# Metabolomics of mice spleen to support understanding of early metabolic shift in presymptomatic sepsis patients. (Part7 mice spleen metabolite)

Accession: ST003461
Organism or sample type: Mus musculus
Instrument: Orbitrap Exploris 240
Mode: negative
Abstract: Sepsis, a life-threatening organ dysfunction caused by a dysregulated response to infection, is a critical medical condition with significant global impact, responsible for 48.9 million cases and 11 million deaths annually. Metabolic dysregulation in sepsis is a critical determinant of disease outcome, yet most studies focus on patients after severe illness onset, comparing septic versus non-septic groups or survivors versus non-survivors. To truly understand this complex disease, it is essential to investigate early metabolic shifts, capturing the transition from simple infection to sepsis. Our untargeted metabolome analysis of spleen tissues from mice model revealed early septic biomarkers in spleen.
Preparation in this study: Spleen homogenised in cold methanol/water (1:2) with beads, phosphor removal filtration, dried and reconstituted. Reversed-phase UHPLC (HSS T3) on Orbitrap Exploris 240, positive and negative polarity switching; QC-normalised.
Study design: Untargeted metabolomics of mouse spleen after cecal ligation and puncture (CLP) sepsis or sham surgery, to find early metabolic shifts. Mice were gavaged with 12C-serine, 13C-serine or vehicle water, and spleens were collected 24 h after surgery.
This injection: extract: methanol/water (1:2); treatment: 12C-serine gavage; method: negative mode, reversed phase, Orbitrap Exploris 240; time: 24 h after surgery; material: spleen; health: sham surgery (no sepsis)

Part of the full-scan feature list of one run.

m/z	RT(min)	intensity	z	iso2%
132.868	0.10	4.5e5	-	-
125.873	0.11	9.5e5	1	68
205.840	0.11	3.1e5	-	-
207.837	0.11	2.9e5	-	-
102.949	0.12	3.7e5	-	-
211.918	0.13	6.1e5	1	31
167.928	0.13	3.2e5	-	-
135.902	0.14	1.6e6	1	33
177.957	0.14	4.9e5	-	-
221.947	0.16	1.0e6	1	-
102.949	0.19	8.0e5	-	-
187.942	0.19	5.3e5	-	-
656.715	0.19	2.4e5	1	-
304.869	0.19	2.4e5	1	13
307.856	0.19	2.2e5	-	-
231.932	0.20	6.3e5	-	-
348.859	0.20	2.3e5	-	-
146.939	0.21	2.3e6	1	1
190.928	0.21	1.5e6	1	-
336.859	0.21	5.8e5	1	22
98.907	0.23	3.8e5	-	-
180.900	0.23	3.4e5	-	-
136.910	0.23	2.2e5	-	-
132.868	0.24	1.6e6	-	-
134.865	0.27	1.5e6	-	-
198.936	0.27	1.0e6	-	-
155.874	0.27	6.7e5	-	-
135.902	0.29	1.2e6	-	-
136.863	0.29	5.1e5	-	-
157.872	0.29	4.4e5	-	-
170.941	0.32	3.1e5	-	-
125.873	0.44	1.2e6	-	-
112.986	0.47	4.1e5	-	-
116.928	0.53	2.1e5	-	-
102.949	0.55	3.7e5	-	-
135.902	0.63	2.0e6	-	-
125.873	0.63	1.4e6	1	66
137.899	0.63	6.1e5	-	-
125.873	0.67	1.5e6	1	64
102.949	0.73	3.2e5	-	-
215.868	0.78	1.9e6	-	-
217.866	0.78	1.1e6	-	-
127.870	0.78	9.8e5	-	-
227.894	0.78	7.5e5	-	-
205.840	0.78	4.5e5	-	-
135.902	0.79	2.0e6	-	-
125.873	0.79	1.5e6	-	-
197.902	0.79	6.7e5	-	-
137.899	0.79	6.3e5	-	-
207.837	0.79	4.2e5	-	-
199.899	0.89	2.2e5	-	-
102.949	0.91	3.8e5	-	-
344.866	0.91	2.7e5	1	-
136.910	0.91	2.5e5	-	-
126.881	0.91	2.2e5	-	-
225.897	0.95	2.3e6	-	-
127.870	0.95	7.5e5	-	-
160.842	0.95	3.1e5	-	-
162.839	0.95	3.0e5	-	-
229.874	0.95	2.8e5	-	-
174.956	1.01	3.2e6	1	-
235.926	1.01	3.1e6	1	-
158.978	1.01	2.9e6	1	15
145.931	1.01	2.7e6	1	-
272.959	1.01	1.3e6	1	28
130.984	1.01	1.2e6	1	15
207.931	1.01	1.2e6	1	-
146.961	1.01	6.9e5	-	-
304.908	1.01	5.7e5	1	16
288.936	1.01	5.2e5	1	16
114.989	1.01	4.0e5	-	-
163.941	1.01	3.1e5	-	-
294.880	1.01	2.3e5	1	46
170.833	1.03	2.8e5	-	-
68.996	1.05	4.2e5	-	-
180.973	1.07	2.6e5	-	-
96.970	1.08	5.3e6	-	-
112.986	1.08	4.7e6	1	-
128.960	1.08	3.1e6	-	-
178.880	1.08	8.7e5	-	-
121.913	1.08	4.3e5	-	-
180.879	1.08	3.7e5	-	-
155.874	1.09	1.7e6	-	-
78.959	1.09	1.3e6	-	-
140.012	1.11	1.9e6	-	-
132.868	1.11	1.3e6	-	-
259.022	1.11	1.2e6	1	-
216.135	1.11	3.3e5	-	-
197.808	1.12	6.2e7	1	48
195.811	1.12	5.1e7	1	-
201.802	1.12	5.9e6	-	-
193.816	1.12	2.9e6	-	-
207.837	1.12	2.6e6	-	-
205.840	1.12	2.3e6	-	-
134.865	1.12	1.2e6	-	-
104.035	1.12	1.2e6	-	-
202.079	1.12	1.2e6	1	-
161.850	1.12	8.8e5	-	-
136.863	1.12	5.2e5	-	-
203.799	1.12	4.8e5	-	-
225.062	1.12	4.7e5	-	-
220.814	1.12	2.5e5	-	-
163.840	1.12	2.2e5	-	-
124.007	1.13	1.5e7	1	4
132.030	1.13	3.3e6	1	-
163.847	1.13	9.9e5	-	-
249.022	1.13	8.9e5	-	-
125.873	1.13	8.6e5	-	-
209.834	1.13	7.8e5	-	-
131.046	1.13	6.6e5	-	-
127.870	1.13	4.8e5	-	-
217.866	1.13	3.2e5	-	-
165.844	1.13	3.1e5	-	-
88.040	1.13	2.5e5	-	-
154.062	1.14	7.5e5	-	-
255.822	1.14	5.3e5	-	-
257.819	1.14	5.1e5	-	-
215.869	1.14	3.7e5	-	-
110.985	1.14	3.5e5	-	-
191.020	1.14	3.3e5	-	-
307.073	1.14	2.2e5	-	-
160.842	1.15	7.2e6	1	97
164.836	1.15	2.2e6	-	-
168.043	1.15	1.1e6	-	-
228.064	1.15	1.0e6	-	-
191.067	1.15	4.1e5	-	-
158.847	1.15	3.8e5	-	-
166.833	1.15	2.4e5	-	-
218.078	1.16	8.2e5	1	-
214.049	1.16	7.6e5	-	-
241.094	1.16	5.0e5	-	-
161.057	1.17	4.3e5	-	-
125.873	1.17	3.8e5	-	-
339.838	1.17	2.5e5	1	35
274.141	1.18	5.1e5	1	-
187.861	1.18	4.6e5	-	-
189.858	1.18	2.9e5	-	-
324.094	1.18	2.6e5	-	-
135.902	1.18	2.5e5	-	-
225.897	1.18	2.3e5	-	-
145.062	1.19	1.3e6	1	-
118.051	1.19	9.1e5	-	-
68.996	1.19	7.4e5	-	-
207.947	1.19	3.5e5	-	-
242.916	1.19	3.4e5	-	-
225.100	1.19	3.2e5	-	-
243.924	1.19	2.9e5	-	-
299.938	1.19	2.9e5	-	-
74.025	1.19	2.2e5	-	-
175.073	1.21	3.9e6	1	-
173.104	1.21	2.3e6	1	-
245.043	1.21	1.5e6	1	-
131.083	1.21	6.5e5	-	-
202.084	1.21	4.4e5	-	-
146.046	1.22	7.6e6	1	1
231.932	1.22	7.6e6	-	-
187.942	1.22	6.1e6	-	-
112.986	1.22	2.2e6	1	-
219.062	1.22	1.7e6	1	-
302.101	1.22	1.2e6	1	-
189.052	1.22	1.0e6	-	-
232.931	1.22	8.0e5	1	4
128.035	1.22	5.9e5	-	-
188.941	1.22	5.8e5	1	-
242.080	1.22	5.0e5	-	-
229.937	1.22	3.9e5	1	11
157.931	1.22	3.5e5	-	-
185.947	1.22	3.0e5	-	-
171.041	1.22	2.9e5	-	-
143.952	1.22	2.8e5	-	-
175.942	1.22	2.6e5	-	-
165.040	1.22	2.6e5	-	-
233.930	1.22	2.3e5	1	-
215.033	1.23	1.5e6	1	31
300.040	1.23	6.6e5	1	4
293.049	1.23	3.0e5	1	-
179.056	1.23	2.8e5	-	-
235.942	1.23	2.7e5	-	-
286.974	1.23	2.6e5	-	-
347.018	1.23	2.6e5	-	-
102.056	1.23	2.6e5	-	-
126.905	1.24	1.7e6	-	-
205.083	1.24	1.1e6	1	-
224.804	1.24	2.7e5	-	-
333.178	1.25	2.2e5	-	-
303.921	1.26	7.4e5	1	60
244.877	1.26	6.0e5	-	-
135.902	1.26	5.7e5	-	-
246.874	1.26	4.0e5	-	-
157.845	1.26	3.1e5	-	-
116.929	1.26	2.5e5	-	-
203.067	1.27	4.1e5	-	-
267.944	1.27	3.8e5	1	32
206.973	1.29	9.5e5	-	-
160.842	1.29	8.0e5	1	96
102.949	1.29	2.6e5	-	-
164.836	1.29	2.5e5	-	-
126.881	1.29	2.1e5	-	-
178.978	1.30	1.1e6	1	14
197.808	1.30	2.3e5	-	-
244.142	1.31	3.3e5	1	-
275.908	1.32	2.7e5	-	-
237.934	1.32	2.2e5	-	-
273.911	1.33	5.7e5	-	-
102.949	1.33	2.4e5	-	-
185.022	1.34	1.5e6	1	-
256.060	1.34	5.2e5	-	-
334.076	1.34	5.0e5	-	-
309.887	1.34	4.0e5	-	-
216.099	1.34	3.6e5	-	-
175.072	1.34	3.6e5	-	-
311.884	1.34	2.7e5	-	-
233.078	1.34	2.6e5	-	-
145.062	1.34	2.3e5	-	-
125.873	1.37	9.2e5	-	-
215.905	1.37	6.2e5	-	-
100.934	1.37	4.5e5	-	-
217.902	1.37	3.9e5	-	-
179.928	1.37	2.7e5	-	-
129.936	1.37	2.7e5	-	-
300.040	1.38	4.0e5	-	-
198.936	1.39	5.6e5	-	-
134.865	1.39	5.3e5	-	-
155.874	1.39	2.4e5	-	-
189.088	1.39	2.3e5	-	-
261.073	1.41	3.5e5	-	-
233.078	1.44	3.8e5	1	-
302.147	1.45	4.3e5	1	-
159.077	1.46	8.2e5	1	-
304.000	1.46	3.8e5	-	-
293.971	1.46	3.6e5	-	-
283.942	1.46	3.0e5	-	-
256.059	1.46	2.5e5	-	-
203.067	1.46	2.1e5	-	-
334.076	1.47	4.2e5	-	-
102.949	1.47	2.6e5	-	-
205.840	1.51	4.8e5	-	-
207.837	1.51	4.6e5	-	-
225.897	1.52	2.0e6	-	-
135.902	1.52	1.5e6	1	34
215.869	1.52	1.5e6	1	65
125.873	1.52	1.3e6	-	-
127.870	1.52	7.9e5	1	14
227.894	1.52	6.4e5	-	-
197.902	1.52	4.9e5	-	-
235.926	1.53	2.2e6	-	-
100.934	1.53	6.0e5	-	-
129.936	1.53	4.3e5	-	-
116.928	1.53	2.7e5	-	-
231.932	1.54	2.0e6	-	-
187.942	1.54	1.6e6	-	-
159.077	1.54	4.0e5	-	-
88.040	1.54	3.6e5	-	-
203.067	1.54	3.6e5	-	-
89.024	1.54	3.4e5	-	-
102.949	1.54	2.9e5	-	-
216.099	1.54	2.2e5	-	-
305.013	1.55	5.1e6	1	2
226.996	1.55	4.8e6	1	36
112.986	1.55	4.2e6	1	-
173.009	1.55	2.0e6	1	-
99.009	1.55	1.1e6	1	-
68.996	1.55	6.2e5	-	-
254.015	1.55	6.1e5	-	-
191.020	1.55	5.6e5	-	-
425.081	1.55	5.6e5	-	-
129.019	1.55	4.9e5	-	-
287.002	1.55	4.8e5	-	-
274.105	1.55	4.4e5	-	-
347.026	1.55	3.9e5	-	-
111.009	1.55	3.8e5	-	-
142.999	1.55	3.7e5	-	-
208.986	1.55	3.6e5	-	-
253.131	1.57	1.0e6	1	-
289.937	1.57	2.4e5	-	-
435.958	1.57	2.1e5	-	-
315.885	1.58	5.5e5	1	64
132.868	1.58	3.4e5	-	-
279.908	1.58	2.6e5	-	-
166.018	1.59	2.1e6	1	4
125.873	1.59	4.6e5	-	-
127.870	1.59	3.0e5	-	-
133.014	1.60	3.0e5	-	-
275.089	1.63	5.3e5	1	-
135.902	1.64	1.5e6	-	-
125.873	1.64	1.3e6	-	-
100.934	1.65	2.6e5	-	-
127.870	1.69	8.7e5	-	-
207.931	1.75	6.7e5	-	-
155.874	1.76	2.7e5	-	-
225.897	1.77	2.1e6	1	32
135.902	1.77	1.7e6	1	-
230.115	1.78	3.2e5	1	-
358.210	1.80	5.1e5	1	-
145.931	1.82	2.3e6	1	1
112.986	1.83	1.1e6	-	-
260.994	1.83	9.4e5	-	-
68.996	1.83	5.8e5	-	-
332.068	1.83	5.6e5	-	-
328.982	1.83	2.6e5	-	-
250.965	1.83	2.3e5	-	-
102.949	1.85	2.6e5	1	-
203.104	1.90	1.6e6	1	-
327.969	1.90	3.9e5	-	-
337.998	1.90	2.7e5	-	-
348.026	1.90	2.6e5	-	-
329.966	1.90	2.3e5	-	-
272.173	1.91	3.1e5	-	-
160.842	1.91	3.0e5	1	102
102.949	1.91	2.8e5	-	-
229.874	1.93	2.2e5	-	-
132.868	1.94	5.1e5	-	-
134.865	1.94	3.9e5	-	-
219.845	1.95	2.1e5	-	-
317.937	1.98	2.3e5	1	69
137.899	2.03	5.3e5	-	-
197.902	2.03	5.1e5	-	-
215.869	2.05	1.8e6	1	64
125.873	2.05	1.6e6	1	66
207.837	2.05	6.2e5	-	-
205.840	2.05	5.5e5	-	-
100.934	2.05	3.1e5	-	-
129.936	2.05	2.7e5	-	-
163.847	2.05	2.3e5	-	-
161.850	2.05	2.3e5	-	-
209.834	2.05	2.2e5	-	-
89.024	2.07	1.4e6	1	2
89.024	2.10	5.9e6	1	1
243.968	2.10	2.7e6	-	-
231.967	2.10	1.4e6	-	-
171.947	2.10	9.0e5	-	-
187.042	2.10	6.3e5	-	-
173.962	2.10	5.2e5	-	-
213.889	2.10	3.2e5	-	-
201.957	2.10	2.3e5	-	-
231.099	2.11	5.5e5	1	-
244.130	2.16	2.7e5	-	-
102.949	2.20	2.8e5	-	-
217.119	2.21	7.9e5	1	-
306.050	2.26	2.5e5	1	-
100.934	2.27	3.3e5	-	-
129.936	2.27	2.7e5	-	-
116.929	2.27	2.6e5	-	-
102.949	2.32	2.7e5	-	-
68.996	2.33	4.0e5	-	-
292.966	2.33	3.8e5	-	-
132.868	2.34	4.2e5	-	-
134.865	2.34	3.0e5	-	-
155.874	2.34	2.5e5	-	-
135.902	2.37	1.9e6	-	-
125.873	2.37	1.6e6	-	-
137.899	2.37	5.9e5	-	-
89.024	2.37	3.0e5	-	-
125.873	2.43	1.5e6	-	-
68.996	2.43	3.6e5	-	-
89.024	2.45	3.1e5	-	-
102.949	2.46	2.8e5	-	-
160.842	2.48	2.2e5	-	-
162.839	2.48	2.1e5	-	-
306.077	2.49	6.1e5	1	4
258.182	2.49	5.7e5	1	-
68.996	2.49	4.3e5	-	-
125.873	2.55	1.6e6	-	-
127.870	2.55	1.1e6	-	-
262.929	2.64	2.8e5	1	31
128.035	2.64	2.6e5	1	-
252.900	2.64	2.5e5	-	-
102.949	2.67	2.4e5	-	-
100.934	2.69	1.4e6	-	-
129.936	2.69	6.7e5	-	-
144.923	2.69	3.1e5	-	-
173.926	2.69	2.7e5	-	-
119.908	2.69	2.4e5	-	-
258.182	2.73	7.7e5	1	-
132.868	2.73	3.0e5	-	-
134.865	2.75	2.4e5	-	-
102.949	2.76	3.0e5	-	-
267.146	2.77	3.7e5	1	-
227.894	2.82	7.9e5	-	-
137.899	2.82	6.2e5	1	-
197.902	2.82	6.0e5	-	-
215.868	2.84	2.1e6	1	62
135.902	2.84	1.9e6	-	-
127.870	2.84	1.1e6	-	-
219.863	2.84	2.2e5	-	-
125.873	2.85	1.8e6	-	-
161.850	2.85	2.5e5	-	-
163.847	2.85	2.4e5	-	-
187.874	2.85	2.2e5	-	-
209.834	2.85	2.1e5	-	-
100.934	2.86	1.7e6	-	-
129.936	2.86	6.8e5	-	-
207.837	2.86	6.7e5	-	-
205.840	2.86	6.6e5	-	-
144.923	2.86	4.2e5	-	-
116.929	2.86	3.7e5	-	-
173.926	2.86	2.9e5	-	-
119.908	2.86	2.5e5	-	-
102.949	2.89	2.2e5	-	-
100.934	2.94	4.1e5	-	-
